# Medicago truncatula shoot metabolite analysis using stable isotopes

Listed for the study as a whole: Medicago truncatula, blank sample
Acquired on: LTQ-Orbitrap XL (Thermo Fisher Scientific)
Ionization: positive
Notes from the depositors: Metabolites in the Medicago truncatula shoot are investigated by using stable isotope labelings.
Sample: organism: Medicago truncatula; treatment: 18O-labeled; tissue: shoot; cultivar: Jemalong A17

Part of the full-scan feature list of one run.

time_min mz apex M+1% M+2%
24.87 1413.633 1.9e5 62 -
24.87 1416.629 1.9e5 70 36
24.87 1411.628 1.7e5 - -
24.87 1281.591 1.4e5 - -
24.87 519.332 1.2e5 - -
24.87 1149.548 1.0e5 48 -
24.87 1409.624 1.0e5 65 -
24.87 1279.585 9.9e4 - -
24.90 441.201 4.1e5 27 19
24.90 250.085 3.7e5 26 -
24.90 249.083 2.8e5 22 -
24.90 439.197 2.4e5 - -
24.90 476.238 2.3e5 16 108
24.90 724.289 1.7e5 68 -
24.90 533.381 1.7e5 28 -
24.90 193.147 1.5e5 - -
24.90 506.274 1.4e5 - -
24.90 531.376 1.3e5 29 -
24.90 504.269 1.1e5 - -
24.90 442.254 1.1e5 - -
24.90 479.189 1.1e5 - -
24.90 191.143 9.8e4 - -
24.94 1263.602 5.4e5 73 -
24.94 653.282 4.1e5 61 -
24.94 652.280 2.9e5 65 -
24.94 1261.598 2.7e5 68 -
24.94 1284.637 2.3e5 50 33
24.94 541.158 2.1e5 - -
24.94 1282.633 1.8e5 54 -
24.94 651.278 1.7e5 88 -
24.94 539.153 1.1e5 - -
24.94 1259.593 1.1e5 55 -
24.94 650.276 9.4e4 61 -
24.98 735.256 4.4e5 29 23
24.98 941.500 1.3e5 41 103
25.02 529.353 9.5e4 - -
25.05 1135.568 6.4e5 55 27
25.05 1133.564 4.7e5 62 -
25.05 603.213 4.7e5 25 16
25.05 717.299 4.6e5 56 -
25.05 1395.644 4.0e5 85 -
25.05 867.298 2.6e5 38 27
25.05 1131.559 2.5e5 54 -
25.05 1416.680 2.4e5 60 37
25.05 1393.640 2.3e5 73 -
25.05 716.297 2.0e5 64 -
25.05 457.230 1.8e5 - -
25.05 1414.675 1.8e5 68 -
25.05 1075.547 1.5e5 60 -
25.05 1152.594 1.3e5 58 -
25.05 1412.670 1.3e5 59 -
25.05 1073.543 1.2e5 64 -
25.05 715.295 9.7e4 69 -
25.05 1150.591 9.4e4 - -
25.05 435.248 9.4e4 - -
25.05 1391.636 9.3e4 57 -
25.14 835.196 5.5e5 47 -
25.14 833.191 2.0e5 42 -
25.14 735.336 9.5e4 - -
25.18 1284.586 4.8e5 75 29
25.18 523.264 3.7e5 - -
25.18 519.332 2.8e5 - -
25.18 989.460 2.5e5 48 -
25.18 1003.475 2.4e5 49 -
25.18 1281.590 2.1e5 - -
25.18 857.417 2.0e5 50 -
25.18 732.310 1.9e5 - -
25.18 1289.542 1.8e5 - -
25.18 660.272 1.7e5 63 -
25.18 1149.548 1.5e5 54 -
25.18 730.306 1.5e5 - -
25.18 695.364 1.3e5 - -
25.18 1279.586 1.2e5 75 -
25.18 473.327 1.1e5 - -
25.18 168.523 1.1e5 - -
25.18 712.296 9.3e4 40 -
25.22 983.535 1.2e5 - -
25.25 266.102 5.2e5 12 -
25.25 481.193 3.9e5 22 110
25.25 457.207 3.7e5 22 -
25.25 441.201 3.1e5 - -
25.25 478.242 2.1e5 - -
25.25 476.238 2.0e5 - -
25.25 439.197 1.7e5 - -
25.25 250.085 1.5e5 - -
25.25 249.083 1.3e5 - -
25.25 193.147 9.5e4 - -
25.29 652.280 6.0e5 70 -
25.29 1135.568 5.0e5 53 21
25.29 1284.638 3.2e5 63 33
25.29 1133.564 3.0e5 60 -
25.29 1282.633 2.3e5 60 -
25.29 1131.560 1.6e5 - -
25.29 1289.593 1.2e5 76 45
25.29 1280.629 1.1e5 73 -
25.29 1287.589 1.0e5 59 -
25.33 1263.602 6.1e5 66 -
25.33 459.223 4.3e5 21 -
25.33 651.278 3.2e5 65 -
25.33 1251.580 2.8e5 53 50
25.33 735.256 2.7e5 - -
25.33 1119.537 2.3e5 53 34
25.33 1261.598 2.3e5 73 -
25.33 1249.575 2.3e5 60 -
25.33 1117.533 2.0e5 50 -
25.33 645.267 2.0e5 56 -
25.33 1237.550 1.9e5 55 -
25.33 1105.508 1.9e5 66 21
25.33 644.265 1.6e5 53 -
25.33 1247.571 1.3e5 68 -
25.33 638.252 1.2e5 - -
25.33 1115.529 1.2e5 71 -
25.33 650.276 1.0e5 91 -
25.37 483.209 2.0e5 25 108
25.37 416.274 1.8e5 - -
25.37 973.467 1.2e5 56 -
25.37 643.263 1.1e5 - -
25.37 251.093 1.0e5 - -
25.40 1152.544 5.5e5 58 28
25.40 587.236 4.9e5 58 -
25.40 485.260 4.3e5 - -
25.40 1003.475 3.0e5 43 -
25.40 507.242 2.9e5 - -
25.40 177.149 2.1e5 - -
25.40 399.248 2.0e5 21 -
25.40 857.418 1.8e5 52 -
25.40 769.162 1.7e5 39 -
25.40 1157.500 1.7e5 - -
25.40 421.230 1.6e5 17 -
25.40 989.460 1.3e5 - -
25.40 799.172 9.7e4 42 -
25.40 791.206 9.7e4 - -
25.43 442.583 1.1e5 42 -
25.46 1209.580 2.3e5 60 -
25.46 943.505 1.6e5 54 -
25.46 488.271 9.5e4 - -
25.46 939.497 9.3e4 - -
25.49 1105.558 6.4e5 46 23
25.49 1103.554 4.4e5 58 -
25.49 1254.628 3.3e5 60 37
25.49 1233.592 3.0e5 64 -
25.49 1101.550 2.6e5 64 -
25.49 973.516 2.2e5 47 -
25.49 1091.528 2.0e5 70 -
25.49 1223.570 1.8e5 50 20
25.49 1250.619 1.7e5 58 -
25.49 971.512 1.6e5 50 -
25.49 941.501 1.3e5 65 -
25.49 658.791 1.2e5 73 -
25.49 1099.545 1.1e5 70 -
25.53 1235.596 5.1e5 59 -
25.53 603.214 4.6e5 24 -
25.53 638.277 3.9e5 49 -
25.53 637.275 3.2e5 57 -
25.53 1252.623 2.8e5 52 -
25.53 636.273 1.6e5 58 -
25.53 1231.587 1.5e5 69 -
25.53 969.507 1.0e5 - -
25.53 1257.578 9.8e4 45 108
25.53 635.271 9.6e4 52 -
25.57 1133.564 5.3e5 62 -
25.57 1271.607 4.9e5 70 40
25.57 357.155 4.5e5 20 17
25.57 634.303 3.9e5 66 -
25.57 587.262 2.8e5 51 -
25.57 1152.595 2.6e5 56 -
25.57 1131.560 2.6e5 - -
25.57 1270.607 2.4e5 - -
25.57 253.144 2.4e5 - -
25.57 271.154 2.2e5 - -
25.57 335.160 2.2e5 - -
25.57 1150.591 2.1e5 53 -
25.57 488.259 2.0e5 - -
25.57 633.301 2.0e5 78 -
25.57 586.259 1.8e5 - -
25.57 235.133 1.7e5 - -
25.57 655.281 1.7e5 - -
25.57 493.215 1.5e5 - -
25.57 476.238 1.3e5 - -
25.57 471.171 1.1e5 - -
25.57 1157.551 1.1e5 54 -
25.57 471.233 1.1e5 - -
25.57 1129.556 1.1e5 - -
25.57 585.257 1.1e5 - -
25.61 443.178 3.9e5 23 17
25.61 135.117 2.3e5 - -
25.61 421.196 2.2e5 - -
25.61 481.194 2.1e5 - -
25.61 230.075 2.0e5 - -
25.61 191.143 2.0e5 - -
25.61 436.218 1.8e5 - -
25.61 249.061 1.8e5 - -
25.61 153.128 1.4e5 - -
25.61 207.060 1.2e5 - -
25.64 463.231 1.9e5 - -
25.64 461.227 1.8e5 - -
25.68 695.364 5.4e5 42 -
25.68 841.423 5.3e5 49 -
25.68 1119.538 5.1e5 51 24
25.68 1136.568 5.1e5 49 23
